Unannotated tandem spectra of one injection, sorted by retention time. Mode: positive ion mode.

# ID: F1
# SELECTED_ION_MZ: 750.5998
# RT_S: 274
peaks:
184.0726;17
360.3222;2
413.2654;100

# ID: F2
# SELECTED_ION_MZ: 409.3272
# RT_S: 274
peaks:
71.0868;1
113.1326;1
149.0236;22
150.0262;12
167.0335;4
168.0388;3
279.1576;1
280.1606;3
392.2881;22
409.3296;100

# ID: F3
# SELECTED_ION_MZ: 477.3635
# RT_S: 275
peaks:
59.0640;47
375.3256;4
376.2895;10
417.3365;4
435.3390;5
436.3098;15
459.2981;5
459.3526;4
460.2938;7
477.3661;100

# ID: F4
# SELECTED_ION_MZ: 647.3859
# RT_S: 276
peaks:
338.3520;1
493.2424;1
525.1929;2
527.3395;2
541.3174;1
543.2831;1
587.2228;1
587.3730;2
587.4063;1
647.3944;100

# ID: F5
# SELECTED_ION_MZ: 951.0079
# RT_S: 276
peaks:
204.0856;12
274.0925;14
292.1032;12
366.1404;57
520.5082;37
657.2357;100
844.6112;52
862.6253;71
942.4959;57
951.0020;21

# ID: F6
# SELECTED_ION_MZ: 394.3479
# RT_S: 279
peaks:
88.1157;13
149.0241;32
150.0261;38
151.0282;43
195.1217;62
293.1810;11
376.2830;37
376.3542;15
377.2652;16
377.3257;100

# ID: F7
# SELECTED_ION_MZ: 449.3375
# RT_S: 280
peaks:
59.0640;52
449.3369;100

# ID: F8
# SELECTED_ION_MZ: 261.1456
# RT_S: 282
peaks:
98.9756;100
99.9796;28
140.0037;44
141.0041;21
158.9948;34
159.0359;30
160.0018;37
160.0334;46
201.0309;59
220.1093;22

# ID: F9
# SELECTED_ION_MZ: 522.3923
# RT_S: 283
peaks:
132.1377;48
350.3779;20
368.3878;12
427.3540;8
445.3651;7
448.3645;4
504.3690;6
504.3936;4
505.4475;6
522.3928;100

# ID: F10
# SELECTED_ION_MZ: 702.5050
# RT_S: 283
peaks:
184.0733;20
223.0648;3
281.0512;3
341.0191;5
355.0726;11
371.1032;8
429.0861;8
445.1216;10
667.1711;3
702.5046;100

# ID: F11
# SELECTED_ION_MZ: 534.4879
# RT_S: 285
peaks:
88.1139;72
447.3848;29
534.4877;100

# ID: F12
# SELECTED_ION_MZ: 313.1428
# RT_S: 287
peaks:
91.0552;84
149.0237;100
184.1060;6
205.0846;43
239.0699;9
271.1281;7
295.2406;9
296.1641;7
296.2243;9
296.2472;11

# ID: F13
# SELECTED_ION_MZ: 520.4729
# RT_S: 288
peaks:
59.0620;13
74.0986;89
102.1295;68
130.1587;12
133.0898;16
182.1549;12
264.2707;47
282.2762;20
447.3804;100
503.3009;39

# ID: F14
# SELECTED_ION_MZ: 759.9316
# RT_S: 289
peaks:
264.2678;30
274.0917;81
292.1026;62
366.1394;48
454.1541;28
520.5073;78
614.3824;28
657.2371;43
682.5648;26
759.9260;100

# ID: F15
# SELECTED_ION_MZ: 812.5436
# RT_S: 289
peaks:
335.2613;8
337.2727;91
339.2886;53
359.2564;32
361.2733;58
535.4683;8
596.4788;23
777.4986;26
795.5110;82
812.5374;100

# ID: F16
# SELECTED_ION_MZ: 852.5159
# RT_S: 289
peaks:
573.4909;5
574.4990;7
575.4935;18
601.5162;100
794.5266;4
834.6125;2
835.4899;21
852.5165;43

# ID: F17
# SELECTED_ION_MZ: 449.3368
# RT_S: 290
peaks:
59.0638;51
431.3913;3
449.3403;100

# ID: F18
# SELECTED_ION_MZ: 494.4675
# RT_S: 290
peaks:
59.0599;7
59.0649;11
102.1299;3
103.0846;5
449.3715;4
449.3853;6
449.4047;3
453.3821;13
459.4261;4
494.4715;100

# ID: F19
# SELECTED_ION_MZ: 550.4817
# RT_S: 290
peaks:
88.1138;24
132.1372;19
165.0863;3
211.1825;3
463.3840;4
487.3858;17
489.2533;4
490.2684;8
533.4596;5
550.4797;100

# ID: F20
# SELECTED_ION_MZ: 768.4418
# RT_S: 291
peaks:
264.2698;27
274.0926;70
292.1033;53
366.1405;55
520.5068;62
538.5128;22
614.3820;31
657.2316;38
682.5593;22
759.9305;100

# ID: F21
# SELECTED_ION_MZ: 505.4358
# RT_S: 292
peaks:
59.0636;20
59.0866;1
217.1231;1
231.1410;2
427.3563;8
445.3787;1
447.3859;2
487.3810;13
488.3575;1
505.4345;100

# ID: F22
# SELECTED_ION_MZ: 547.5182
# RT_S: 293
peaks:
157.1296;1
209.1894;1
210.1854;30
227.2104;10
448.3879;7
529.5075;2
530.4982;10
547.5169;100

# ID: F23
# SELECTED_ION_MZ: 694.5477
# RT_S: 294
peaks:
184.0708;18
579.5335;35
636.4951;100
694.5424;49

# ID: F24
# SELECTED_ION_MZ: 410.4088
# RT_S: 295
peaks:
59.0635;77
132.1310;5
149.0204;11
150.0274;7
151.0309;4
322.3077;7
350.3336;7
393.2875;25
393.3189;9
410.4115;100

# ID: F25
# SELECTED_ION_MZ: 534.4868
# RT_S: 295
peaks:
88.0787;2
88.1144;48
397.0453;2
447.3848;16
517.2308;2
517.3397;1
534.4893;100

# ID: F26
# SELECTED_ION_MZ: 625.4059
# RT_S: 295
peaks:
102.0570;1
105.0693;6
228.1970;3
338.2753;1
411.3711;5
519.3391;2
607.4053;2
608.4293;4
608.4537;1
625.4099;100

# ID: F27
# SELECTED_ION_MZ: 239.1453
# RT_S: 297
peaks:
84.0464;20
105.0351;57
110.0227;26
127.0515;39
152.0719;19
154.0845;25
163.0745;100
197.0907;26
197.1246;25
222.1373;26

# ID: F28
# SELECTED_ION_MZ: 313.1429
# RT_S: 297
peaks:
59.0628;13
91.0552;92
123.0852;7
149.0223;100
205.0862;45
212.1284;6
277.2099;5
295.2187;9
296.2269;7
313.1430;85

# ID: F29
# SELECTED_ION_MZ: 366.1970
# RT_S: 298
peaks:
88.1127;40
201.0511;13
223.1141;12
257.2121;4
279.0934;100
324.1845;4
349.2418;3
349.2672;6
349.2933;7
366.2005;40

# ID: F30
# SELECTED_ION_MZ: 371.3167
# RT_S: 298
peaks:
59.0639;100
88.1128;9
111.0426;14
129.0508;22
147.0650;7
259.1827;15
354.1708;7
354.2620;9
354.3691;30
371.3218;47

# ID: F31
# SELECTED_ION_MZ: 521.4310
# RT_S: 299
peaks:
59.0632;18
59.0849;2
74.0978;3
88.1151;4
270.2776;4
444.3943;2
448.3858;4
504.3211;3
504.4188;2
521.4270;100

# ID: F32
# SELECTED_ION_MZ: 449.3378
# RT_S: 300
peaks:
59.0634;61
403.3924;2
431.3834;10
431.4083;2
449.3372;100

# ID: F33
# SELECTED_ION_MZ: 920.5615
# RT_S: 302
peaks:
577.5199;100
903.5353;67
920.5644;13

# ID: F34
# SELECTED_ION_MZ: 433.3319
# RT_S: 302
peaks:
57.0749;5
85.1028;13
127.1436;5
141.1653;9
149.0227;25
307.2007;11
373.1145;10
398.3388;6
416.2535;12
433.3281;100

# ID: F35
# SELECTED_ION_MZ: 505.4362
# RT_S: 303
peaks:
59.0638;25
191.1086;1
217.1257;1
231.1337;1
399.3648;1
422.2536;1
427.3589;6
447.3848;2
487.3781;11
505.4348;100

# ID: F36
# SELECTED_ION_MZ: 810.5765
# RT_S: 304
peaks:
184.0722;13
550.4877;8
625.5073;3
679.5084;3
725.4855;4
752.5187;100
810.5814;51

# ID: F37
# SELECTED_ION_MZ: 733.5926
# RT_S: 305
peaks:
184.0726;28
675.5402;100
700.4972;2

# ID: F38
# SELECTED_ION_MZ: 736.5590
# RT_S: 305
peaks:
184.0732;16
678.5056;100
736.5574;21

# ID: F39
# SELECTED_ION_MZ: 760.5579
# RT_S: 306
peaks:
184.0730;17
700.4878;12
702.5055;100
760.5645;42

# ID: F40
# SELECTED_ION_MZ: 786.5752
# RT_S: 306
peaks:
184.0731;12
597.4963;3
645.5402;4
701.4906;8
728.5211;100
786.5726;36

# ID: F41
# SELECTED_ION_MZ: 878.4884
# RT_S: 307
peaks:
366.1361;16
512.1921;10
520.5109;11
599.5082;25
600.5057;34
601.5102;100
820.5434;8
861.5415;23
869.9670;18
878.4810;13

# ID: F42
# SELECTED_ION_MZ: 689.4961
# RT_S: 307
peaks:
146.9806;3
184.0727;21
450.3011;2
495.4404;4
517.4244;8
641.4183;13
678.5073;100
679.5042;3
689.5003;19

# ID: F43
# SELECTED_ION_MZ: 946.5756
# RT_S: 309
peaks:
603.5343;100
700.4868;3
929.5494;66
946.5750;14

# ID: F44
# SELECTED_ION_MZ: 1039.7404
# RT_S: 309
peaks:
495.4405;3
517.4214;2
641.4109;10
678.5078;2
700.4830;76
701.4921;38
702.5060;3
723.5309;2
724.4819;2
1039.7333;100

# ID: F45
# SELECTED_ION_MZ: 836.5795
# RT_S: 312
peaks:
184.0731;10
576.5063;3
651.5302;2
776.4750;6
778.5384;100
836.5917;48

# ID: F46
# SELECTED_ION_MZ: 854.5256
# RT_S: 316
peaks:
575.5034;21
576.5040;34
577.5090;100
603.5333;96
796.5441;5
836.6156;2
837.5212;45

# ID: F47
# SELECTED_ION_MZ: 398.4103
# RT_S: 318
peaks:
59.0636;100
88.1123;3
340.3578;60
363.3622;4
381.2394;3
381.3740;3
398.4090;95

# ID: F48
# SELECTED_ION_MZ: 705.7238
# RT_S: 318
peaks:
125.0002;4
184.0728;100
185.0761;37
331.3348;3
340.3582;71
349.3470;9
366.3737;81
703.2677;5

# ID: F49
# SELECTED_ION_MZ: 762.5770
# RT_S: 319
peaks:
184.0729;14
621.5455;3
704.5206;100
762.5721;33

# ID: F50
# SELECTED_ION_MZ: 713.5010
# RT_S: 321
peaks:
59.0660;1
184.0743;8
571.4752;2
572.4744;23
598.5076;1
654.4411;1
704.5242;30
705.5227;23
706.5278;1
713.4966;100

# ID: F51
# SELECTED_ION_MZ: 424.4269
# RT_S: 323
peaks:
59.0644;84
89.0619;2
133.0873;3
239.1464;14
250.1594;2
407.2180;2
407.3383;16
424.4279;100

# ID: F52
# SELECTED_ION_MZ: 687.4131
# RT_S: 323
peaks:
138.0533;15
168.0644;9
204.0901;10
264.2670;22
520.5071;18
545.4504;12
546.4623;100
572.4747;12
614.3868;7
687.4163;15

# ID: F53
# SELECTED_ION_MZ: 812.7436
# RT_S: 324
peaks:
184.0733;11
429.3709;5
627.5264;3
754.5379;100

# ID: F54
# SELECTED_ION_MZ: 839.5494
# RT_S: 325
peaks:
184.0740;8
339.2928;2
579.5290;4
623.5031;100
650.5220;13
654.5451;2
780.5461;3
781.5533;77
822.5339;22

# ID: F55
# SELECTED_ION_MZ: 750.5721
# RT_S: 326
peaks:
184.0731;16
551.4894;3
567.4398;11
691.4291;10
692.5213;100

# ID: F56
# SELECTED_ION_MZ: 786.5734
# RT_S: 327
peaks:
184.0727;13
601.5170;45
645.4861;18
726.5050;3
728.5213;100

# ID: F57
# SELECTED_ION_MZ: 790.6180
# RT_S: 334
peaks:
184.0721;2
601.5180;100
731.5424;2
732.5438;19
773.5323;12

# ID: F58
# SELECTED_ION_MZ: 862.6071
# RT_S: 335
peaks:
184.0726;10
585.5226;43
602.5237;11
677.5467;4
731.5419;8
804.5528;100
845.5527;18
862.6027;52

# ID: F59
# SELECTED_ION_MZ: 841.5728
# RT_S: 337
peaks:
625.5182;100
783.5642;4
824.5394;22
841.5712;25

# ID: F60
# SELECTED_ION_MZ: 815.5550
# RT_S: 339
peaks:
184.0736;10
313.2750;4
599.5034;89
756.5543;8
757.5560;100
798.5273;19

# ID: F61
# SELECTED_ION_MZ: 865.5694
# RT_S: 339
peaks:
184.0724;3
649.5175;100
807.5730;34
848.5438;17
865.5660;37

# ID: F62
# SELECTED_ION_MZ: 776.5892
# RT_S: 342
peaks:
184.0734;21
718.5393;75
776.5797;100

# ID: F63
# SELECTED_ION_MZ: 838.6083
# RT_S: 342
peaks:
184.0736;10
578.5229;9
780.5543;100
838.6060;23

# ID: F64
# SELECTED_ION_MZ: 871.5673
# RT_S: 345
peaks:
605.5560;24
611.5408;100
653.5477;11
655.5288;9
655.5454;19
725.5562;13
756.5565;52
784.5992;8
811.4899;26
871.5623;52

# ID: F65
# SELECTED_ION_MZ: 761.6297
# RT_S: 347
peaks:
184.0730;24
703.5720;100
761.6213;21

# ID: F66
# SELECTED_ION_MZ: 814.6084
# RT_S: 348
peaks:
184.0729;12
627.5328;3
628.5335;3
629.5395;24
673.5126;7
756.5513;100

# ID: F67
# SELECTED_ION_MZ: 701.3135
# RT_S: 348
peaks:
184.0748;56
559.4791;10
560.4800;100
560.5044;16
603.5467;20
642.4623;10
678.5158;36

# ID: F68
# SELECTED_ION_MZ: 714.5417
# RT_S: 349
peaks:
184.0725;11
573.4873;100
706.5370;16

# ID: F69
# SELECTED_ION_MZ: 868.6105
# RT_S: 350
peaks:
363.2899;2
365.3056;3
391.3194;3
591.5313;32
651.5323;11
652.5353;100
851.5609;24

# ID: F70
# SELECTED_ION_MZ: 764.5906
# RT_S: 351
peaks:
184.0734;15
578.5232;2
579.5275;10
623.5047;23
706.5388;100

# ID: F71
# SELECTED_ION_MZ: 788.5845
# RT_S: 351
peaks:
184.0729;6
603.5353;100
647.5042;62
728.5228;4
730.5391;40

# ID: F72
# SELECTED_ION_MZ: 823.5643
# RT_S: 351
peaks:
184.0730;26
324.2917;5
496.3428;8
566.2901;7
607.5057;21
640.5248;9
706.5394;100
707.5511;6
708.5461;15
806.5388;22

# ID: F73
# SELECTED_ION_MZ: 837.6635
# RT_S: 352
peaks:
651.5348;17
652.5366;100
706.5381;5

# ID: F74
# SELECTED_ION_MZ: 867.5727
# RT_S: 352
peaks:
607.5583;4
651.5341;100
850.5590;19

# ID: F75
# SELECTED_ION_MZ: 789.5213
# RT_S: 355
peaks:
184.0733;5
590.5219;3
603.5347;11
604.5352;100
648.5041;40
706.5392;11
731.5421;5

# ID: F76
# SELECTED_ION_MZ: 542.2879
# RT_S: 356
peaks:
102.0576;35
225.0007;4
235.0286;1
253.0412;4
287.2396;12
507.3275;4
507.3394;10
510.2491;4
524.3459;2
542.2869;100

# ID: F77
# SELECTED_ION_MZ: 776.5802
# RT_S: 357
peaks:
102.0554;2
184.0727;12
559.5078;1
560.5075;7
577.5157;5
591.5327;1
635.5070;12
732.5554;5
759.5328;11
776.5757;100

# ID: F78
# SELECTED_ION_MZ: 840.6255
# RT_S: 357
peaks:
184.0726;11
651.5297;3
654.5518;2
655.5560;9
782.5681;100

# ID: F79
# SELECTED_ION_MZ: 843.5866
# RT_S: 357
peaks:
627.5344;100
756.5563;3
826.5609;17
843.5807;21

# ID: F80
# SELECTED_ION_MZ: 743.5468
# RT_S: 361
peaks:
146.9807;2
184.0725;25
549.4852;4
571.4697;11
600.5031;2
602.5095;8
695.4615;15
732.5519;100
733.5535;5
743.5468;71

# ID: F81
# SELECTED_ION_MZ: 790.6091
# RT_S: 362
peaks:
184.0727;13
603.5324;2
604.5372;3
605.5405;15
649.5178;20
732.5515;100

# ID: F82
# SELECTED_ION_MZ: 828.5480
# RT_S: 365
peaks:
184.0738;24
612.5436;100
628.5280;14
629.5443;28
643.5551;19
645.4841;21
732.5447;12
769.4793;21
770.5662;25
811.5655;47

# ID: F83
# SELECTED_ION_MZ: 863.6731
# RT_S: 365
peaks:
184.0729;14
603.5389;6
678.5554;11
732.5542;100
863.6835;84

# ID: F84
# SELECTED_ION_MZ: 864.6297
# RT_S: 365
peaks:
184.0734;8
522.5260;7
540.5349;15
587.5451;6
679.5665;100
723.5339;6
732.5538;6
733.5586;27
806.5717;29

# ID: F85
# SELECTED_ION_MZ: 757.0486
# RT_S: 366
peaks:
184.0740;100
573.4999;9
575.5065;12
722.4771;7
732.5484;28
732.5877;8
733.5516;45
754.5338;55
755.5370;49
757.0540;97

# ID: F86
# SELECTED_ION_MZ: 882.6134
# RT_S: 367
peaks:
184.0728;100
603.5333;19
604.5399;23
605.5396;91
782.5634;70
783.5697;17
838.5379;6
865.5801;32

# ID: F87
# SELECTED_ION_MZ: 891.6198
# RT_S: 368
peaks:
184.0738;4
614.5570;9
629.5494;17
630.5521;31
631.5564;100
706.5824;4
760.5718;7
832.5862;3
833.5853;33
874.5714;2

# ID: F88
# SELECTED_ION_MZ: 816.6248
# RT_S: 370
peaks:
184.0733;12
629.5502;8
630.5531;11
631.5573;58
675.5325;2
758.5693;100

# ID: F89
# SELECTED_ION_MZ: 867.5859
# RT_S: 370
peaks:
184.0737;6
590.5591;5
651.5349;100
808.5807;4
809.5889;61
850.5569;21

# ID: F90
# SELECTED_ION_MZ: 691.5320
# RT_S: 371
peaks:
184.0734;19
185.0765;3
549.4874;8
550.4911;100
691.5296;100

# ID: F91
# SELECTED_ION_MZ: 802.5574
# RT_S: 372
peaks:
184.0727;3
603.5334;100
617.5522;18
785.5570;3
802.5653;73

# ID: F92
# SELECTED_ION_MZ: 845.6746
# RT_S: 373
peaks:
184.0728;3
342.3083;2
627.5359;11
628.5385;20
629.5430;100
758.5698;23
828.5676;23

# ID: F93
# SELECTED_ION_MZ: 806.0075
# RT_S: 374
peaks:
184.0732;42
185.0757;9
746.5756;6
747.5746;100
758.5692;5
781.5588;10
784.5806;31
785.5840;40
785.6369;5
786.5980;20

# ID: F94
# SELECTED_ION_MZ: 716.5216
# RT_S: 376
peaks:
184.0731;12
575.5016;100
716.5287;51

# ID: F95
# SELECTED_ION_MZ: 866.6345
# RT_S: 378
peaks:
184.0733;10
589.5554;7
605.5530;7
606.5538;36
679.5644;4
680.5708;7
681.5731;51
808.5849;100
849.5826;4

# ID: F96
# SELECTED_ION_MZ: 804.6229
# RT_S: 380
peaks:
184.0731;18
588.5394;2
746.5687;100

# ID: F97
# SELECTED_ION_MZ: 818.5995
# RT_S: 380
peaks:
184.0728;13
629.5461;16
633.5584;2
677.5375;4
759.5732;3
760.5751;26
784.5786;3
785.5836;2
801.5634;2
818.6044;100

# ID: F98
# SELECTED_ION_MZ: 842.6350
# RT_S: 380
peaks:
184.0731;11
655.5644;4
656.5695;6
657.5724;34
784.5836;100

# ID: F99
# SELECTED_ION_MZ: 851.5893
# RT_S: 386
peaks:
184.0719;17
352.3221;11
385.2735;8
566.2917;19
635.5366;34
655.5660;10
734.5736;50
793.5921;46
834.5579;43
851.5919;100

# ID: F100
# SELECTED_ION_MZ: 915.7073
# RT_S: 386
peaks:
184.0716;9
655.5548;8
730.5825;4
734.5645;10
734.5815;2
757.5512;2
774.5190;2
784.5873;79
833.5703;8
915.7128;100

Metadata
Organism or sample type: Homo sapiens
Genotype: ACADM knockdown (shACADM6)
Material: cultured cells
Strain: GSC 8-11
Study: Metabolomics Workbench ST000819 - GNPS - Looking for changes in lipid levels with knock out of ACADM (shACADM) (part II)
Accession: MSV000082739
